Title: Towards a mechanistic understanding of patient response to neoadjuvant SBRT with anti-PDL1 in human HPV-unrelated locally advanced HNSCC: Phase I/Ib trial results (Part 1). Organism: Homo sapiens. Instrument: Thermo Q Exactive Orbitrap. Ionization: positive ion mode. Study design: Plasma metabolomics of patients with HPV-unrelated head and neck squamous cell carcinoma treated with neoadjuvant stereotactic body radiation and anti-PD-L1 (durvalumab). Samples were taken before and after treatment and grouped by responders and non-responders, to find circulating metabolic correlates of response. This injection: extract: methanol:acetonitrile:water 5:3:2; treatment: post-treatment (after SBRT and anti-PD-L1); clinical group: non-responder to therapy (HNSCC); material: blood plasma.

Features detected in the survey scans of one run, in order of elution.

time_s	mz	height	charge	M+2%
104	157.086	4.4e4	-	-
104	145.061	4.3e4	-	-
104	684.202	4.3e4	-	-
104	263.149	4.3e4	-	-
104	195.102	4.1e4	-	-
104	174.128	3.9e4	-	-
104	536.165	3.8e4	-	-
104	236.090	3.7e4	-	-
104	299.258	3.7e4	-	-
104	186.112	3.6e4	-	-
105	268.104	2.1e5	-	-
105	342.015	1.8e5	-	-
105	135.102	1.7e5	-	-
105	373.097	1.5e5	-	-
105	203.066	1.4e5	-	-
105	178.084	1.3e5	-	-
105	124.087	1.1e5	-	-
105	143.081	1.0e5	-	-
105	327.201	9.2e4	-	-
105	95.044	8.0e4	-	-
105	158.096	7.5e4	-	-
105	287.149	6.8e4	-	-
105	183.102	6.5e4	-	-
105	75.101	6.4e4	-	-
105	171.102	5.7e4	-	-
105	210.112	5.2e4	-	-
105	123.049	4.9e4	-	-
105	538.147	4.6e4	-	-
105	140.011	4.4e4	-	-
105	197.154	4.3e4	-	-
105	183.113	3.5e4	-	-
105	121.101	3.2e4	-	-
105	169.086	9.3e4	-	-
105	85.085	9.2e4	-	-
105	99.081	8.2e4	-	-
105	112.018	7.9e4	-	-
105	125.096	7.7e4	-	-
105	89.507	7.0e4	-	-
105	199.180	6.9e4	-	-
105	271.227	6.8e4	-	-
105	109.522	6.4e4	-	-
105	185.117	6.1e4	-	-
105	209.053	5.5e4	-	-
105	266.139	4.9e4	-	-
105	112.087	3.4e4	-	-
105	432.280	2.5e5	-	-
105	130.159	2.1e5	-	-
105	81.521	2.0e5	-	-
105	80.050	1.2e5	-	-
105	102.536	1.2e5	-	-
105	159.083	1.1e5	-	-
105	167.107	8.3e4	-	-
105	135.117	4.9e4	-	-
106	280.154	1.9e5	-	-
106	114.128	1.3e5	-	-
106	476.306	1.0e5	-	-
106	82.066	7.1e4	-	-
106	132.045	7.1e4	-	-
106	197.128	2.6e5	-	-
106	171.076	7.0e4	-	-
106	190.090	6.6e4	-	-
106	829.698	1.8e5	-	-
106	287.100	1.5e5	-	-
107	737.620	2.0e5	-	-
107	737.731	1.6e5	-	-
107	737.841	1.5e5	-	-
107	797.002	1.2e5	-	-
107	829.571	1.2e5	-	-
107	829.820	1.2e5	-	-
107	153.127	7.4e4	-	-
107	721.194	1.1e5	-	-
108	453.343	2.0e5	-	-
108	657.234	1.5e5	-	-
108	779.369	1.1e5	-	-
109	366.139	1.9e5	-	-
109	121.029	1.6e5	-	-
109	292.102	1.6e5	-	-
109	755.443	1.5e5	-	-
109	204.087	1.3e5	-	-
109	186.076	1.2e5	-	-
109	878.462	1.2e5	-	-
110	364.196	1.7e5	-	-
110	165.031	1.6e5	-	-
110	240.180	1.3e5	-	-
110	337.062	1.1e5	-	-
110	125.986	7.6e4	-	-
111	172.133	2.1e5	-	-
111	344.014	1.6e5	-	-
111	227.154	1.5e5	-	-
111	329.030	1.4e5	-	-
111	151.035	1.3e5	-	-
111	182.985	1.2e5	-	-
111	378.240	1.2e5	-	-
111	337.014	1.0e5	-	-
111	208.039	8.7e4	-	-
111	233.077	8.2e4	-	-
111	288.004	7.9e4	-	-
111	183.102	7.8e4	-	-
111	177.102	7.2e4	-	-
111	124.076	7.1e4	-	-
111	390.112	6.7e4	-	-
111	465.128	6.5e4	-	-
111	94.546	6.4e4	-	-
111	180.044	6.3e4	-	-
111	108.045	5.1e4	-	-
111	144.138	4.9e4	-	-
111	188.074	2.0e5	-	-
111	251.185	1.7e5	-	-
111	123.041	1.7e5	-	-
111	109.102	1.3e5	-	-
111	90.527	1.3e5	-	-
111	90.092	1.3e5	-	-
111	373.097	1.2e5	-	-
111	302.019	1.2e5	-	-
111	112.018	1.1e5	-	-
111	125.071	1.0e5	-	-
111	111.056	9.9e4	-	-
111	332.243	9.5e4	-	-
111	167.998	9.5e4	-	-
111	104.071	7.9e4	-	-
111	372.021	7.7e4	-	-
111	97.992	7.3e4	-	-
111	153.091	7.0e4	-	-
111	173.078	6.7e4	-	-
111	112.076	6.7e4	-	-
111	141.091	6.6e4	-	-
111	171.101	6.4e4	-	-
111	187.096	6.4e4	-	-
111	179.091	6.2e4	-	-
111	114.063	5.6e4	-	-
111	111.021	2.6e5	-	-
111	69.046	2.0e5	-	-
111	556.173	1.4e5	-	-
111	144.102	1.1e5	-	-
111	81.071	1.1e5	-	-
111	127.112	1.1e5	-	-
111	206.081	9.3e4	-	-
111	111.519	8.9e4	-	-
111	149.071	8.0e4	-	-
111	99.045	7.9e4	-	-
111	464.191	7.8e4	-	-
111	96.045	7.2e4	-	-
111	175.071	6.6e4	-	-
111	125.082	6.6e4	-	-
111	215.128	6.5e4	-	-
111	158.081	6.5e4	-	-
111	167.055	5.9e4	-	-
111	181.072	5.9e4	-	-
111	125.096	5.9e4	-	-
111	121.101	4.9e4	-	-
112	304.175	1.9e5	-	-
112	219.122	1.5e5	-	-
112	131.534	1.4e5	-	-
112	116.107	1.1e5	-	-
112	195.993	1.1e5	-	-
112	103.051	1.0e5	-	-
112	186.221	8.0e4	-	-
112	95.044	8.0e4	-	-
112	145.122	6.1e4	-	-
112	115.076	5.8e4	-	-
112	370.024	5.0e4	-	-
112	122.060	3.8e4	-	-
112	355.069	2.0e5	-	-
112	342.015	1.6e5	-	-
112	508.188	1.6e5	1	-
112	371.326	9.9e4	-	-
112	109.522	9.1e4	-	-
112	702.212	8.6e4	-	-
112	156.991	7.7e4	-	-
112	119.090	7.6e4	-	-
112	271.227	6.4e4	-	-
112	334.186	6.2e4	-	-
112	227.128	6.1e4	-	-
112	70.066	6.0e4	-	-
112	658.223	6.0e4	-	-
112	100.051	5.9e4	-	-
112	140.071	5.9e4	-	-
112	111.044	5.7e4	-	-
112	168.065	5.4e4	-	-
112	348.014	5.4e4	-	-
112	107.086	5.0e4	-	-
112	197.117	4.3e4	-	-
112	136.076	1.0e5	-	-
112	281.051	8.4e4	-	-
112	127.075	8.0e4	-	-
112	255.232	7.6e4	-	-
112	199.180	7.5e4	-	-
112	198.149	7.4e4	-	-
112	123.081	6.2e4	-	-
112	174.149	6.1e4	-	-
112	322.077	5.7e4	-	-
113	165.091	6.1e4	-	-
113	88.113	5.5e4	-	-
113	85.029	4.7e4	-	-
113	100.113	4.6e4	-	-
113	190.071	2.5e5	-	-
113	146.060	2.2e5	-	-
113	81.045	1.5e5	-	-
113	83.081	1.4e5	-	-
113	199.169	1.4e5	-	-
113	142.123	1.3e5	-	-
113	128.107	1.3e5	-	-
113	176.070	1.3e5	-	-
113	332.206	1.3e5	-	-
113	508.376	1.2e5	-	-
113	149.045	1.1e5	-	-
113	378.041	1.1e5	-	-
113	85.068	1.0e5	-	-
113	223.169	7.9e4	-	-
113	139.050	6.8e4	-	-
113	187.134	6.2e4	-	-
113	87.045	6.1e4	-	-
113	139.112	5.9e4	-	-
113	195.138	5.8e4	-	-
113	186.149	5.7e4	-	-
113	182.081	5.5e4	-	-
113	212.201	5.0e4	-	-
113	179.143	5.0e4	-	-
113	89.069	4.9e4	-	-
113	179.107	4.8e4	-	-
113	184.985	4.7e4	-	-
113	207.174	4.6e4	-	-
113	130.522	4.4e4	-	-
113	133.086	4.3e4	-	-
113	568.339	2.6e5	1	-
113	223.988	2.4e5	-	-
113	582.207	2.3e5	1	34
113	75.056	1.4e5	-	-
113	224.063	1.3e5	-	-
113	480.157	1.3e5	-	-
113	264.180	1.1e5	-	-
113	107.071	1.0e5	-	-
113	380.255	9.7e4	-	-
113	454.292	9.5e4	-	-
113	89.060	9.5e4	-	-
113	166.086	9.3e4	-	-
113	99.056	9.2e4	-	-
113	155.107	9.1e4	-	-
113	478.292	9.1e4	-	-
113	490.207	8.5e4	-	-
113	657.226	7.7e4	-	-
113	309.227	7.7e4	-	-
113	130.159	7.6e4	-	-
113	287.149	7.6e4	-	-
113	302.232	7.5e4	-	-
113	207.159	7.5e4	-	-
113	610.183	7.1e4	-	-
113	116.053	7.1e4	-	-
113	150.128	6.8e4	-	-
113	791.561	6.5e4	-	-
113	137.065	6.5e4	-	-
113	516.306	6.4e4	-	-
113	143.081	6.4e4	-	-
113	113.035	6.0e4	-	-
113	299.258	5.6e4	-	-
113	130.065	5.4e4	-	-
113	139.075	5.2e4	-	-
113	122.071	5.1e4	-	-
113	718.278	5.1e4	-	-
113	194.154	5.0e4	-	-
113	85.061	4.9e4	-	-
113	112.040	4.3e4	-	-
113	181.072	4.1e4	-	-
114	83.040	1.4e5	-	-
114	148.112	1.0e5	-	-
114	95.061	1.0e5	-	-
114	225.060	8.4e4	-	-
114	82.066	8.1e4	-	-
114	115.074	6.6e4	-	-
114	122.097	5.6e4	-	-
114	297.242	5.5e4	-	-
114	358.258	5.4e4	-	-
114	205.086	4.2e4	-	-
114	219.174	4.1e4	-	-
114	537.149	7.7e4	-	-
114	230.175	5.8e4	-	-
114	147.056	5.6e4	-	-
114	98.072	5.3e4	-	-
114	188.128	4.9e4	-	-
114	656.225	1.1e5	-	-
114	336.063	1.0e5	-	-
114	98.080	8.6e4	-	-
114	212.164	6.2e4	-	-
114	500.277	6.2e4	-	-
114	111.092	5.1e4	-	-
114	520.139	4.0e4	-	-
115	786.657	7.7e4	-	-
115	193.122	3.7e4	-	-
115	235.133	4.4e4	-	-
115	363.216	2.5e5	1	-
115	155.047	1.3e5	-	-
115	504.308	1.2e5	-	-
115	382.271	9.5e4	-	-
115	328.248	9.1e4	-	-
115	527.379	7.3e4	-	-
115	131.082	5.0e4	-	-
115	391.284	3.7e4	-	-
116	98.985	1.4e5	-	-
116	140.011	1.4e5	-	-
116	190.086	6.9e4	-	-
116	269.211	4.9e4	-	-
116	85.068	9.0e4	-	-
116	149.060	6.2e4	-	-
116	166.026	5.8e4	-	-
116	483.363	4.0e4	-	-
116	225.185	4.2e4	-	-
116	340.248	4.0e4	-	-
116	209.117	3.9e4	-	-
116	799.667	3.5e4	-	-
117	132.531	5.8e4	-	-
117	168.077	3.7e4	-	-
117	336.120	6.0e4	-	-
117	787.662	5.8e4	-	-
117	812.614	5.5e4	-	-
117	123.117	7.3e4	-	-
117	352.291	6.3e4	-	-
117	800.614	5.1e4	-	-
117	211.169	4.9e4	-	-
117	329.030	3.7e4	-	-
117	341.251	2.9e4	-	-
117	97.040	2.4e4	-	-
118	689.558	2.4e5	1	-
118	146.980	1.8e5	-	-
118	813.682	1.7e5	1	19
118	811.667	1.7e5	1	-
118	83.486	1.7e5	-	-
118	450.321	1.6e5	1	-
118	82.639	1.6e5	-	-
118	785.650	1.6e5	-	-
118	482.360	1.6e5	-	-
118	480.344	1.6e5	-	-
118	759.634	1.5e5	-	-
118	342.264	1.5e5	-	-
118	432.310	1.4e5	1	-
118	171.076	1.2e5	-	-
118	255.206	1.2e5	-	-
118	790.558	1.1e5	-	-
118	226.216	1.0e5	-	-
118	448.305	1.0e5	-	-
118	732.552	9.9e4	-	-
118	483.342	9.8e4	-	-
118	480.308	9.5e4	1	-
118	169.122	9.3e4	-	-
118	804.550	8.5e4	1	-
118	730.537	8.3e4	-	-
118	725.555	8.2e4	-	-
118	414.300	8.0e4	-	-
118	342.277	7.2e4	-	-
118	329.270	7.1e4	-	-
118	200.164	6.9e4	-	-
118	757.620	6.1e4	-	-
118	745.556	6.0e4	-	-
118	430.295	5.8e4	-	-
118	796.583	5.6e4	1	-
118	146.117	5.6e4	-	-
118	217.105	5.5e4	-	-
118	717.589	5.3e4	-	-
118	646.415	5.0e4	-	-
118	263.200	5.0e4	-	-
118	151.075	4.8e4	-	-
118	770.565	4.7e4	-	-
118	330.264	4.6e4	-	-
118	356.070	4.5e4	-	-
118	731.605	4.5e4	-	-
118	272.258	4.4e4	-	-
118	330.227	4.4e4	-	-
118	301.285	4.3e4	-	-
118	120.081	4.2e4	-	-
118	143.107	4.2e4	-	-
118	478.323	4.1e4	-	-
118	215.164	4.1e4	-	-
118	727.573	4.1e4	-	-
118	315.264	4.1e4	-	-
118	255.159	4.0e4	-	-
118	194.525	3.9e4	-	-
118	185.117	3.9e4	-	-
118	800.578	3.8e4	-	-
118	94.066	3.8e4	-	-
118	742.537	3.8e4	-	-
118	134.060	3.5e4	-	-
118	225.148	3.4e4	-	-
118	773.651	3.4e4	-	-
118	172.133	3.4e4	-	-
118	170.117	3.3e4	-	-
118	794.566	3.2e4	-	-
118	322.078	3.2e4	-	-
118	281.051	3.2e4	-	-
118	476.277	3.0e4	-	-
118	302.214	3.0e4	-	-
118	357.245	2.8e4	-	-
118	542.323	2.3e5	1	-
118	570.355	1.0e5	1	-
118	508.340	8.7e4	-	-
118	503.295	6.3e4	-	-
118	768.552	6.2e4	1	-
118	816.573	6.1e4	-	-
118	227.200	5.6e4	-	-
118	832.583	5.5e4	-	-
118	729.589	5.2e4	-	-
118	251.128	5.1e4	-	-
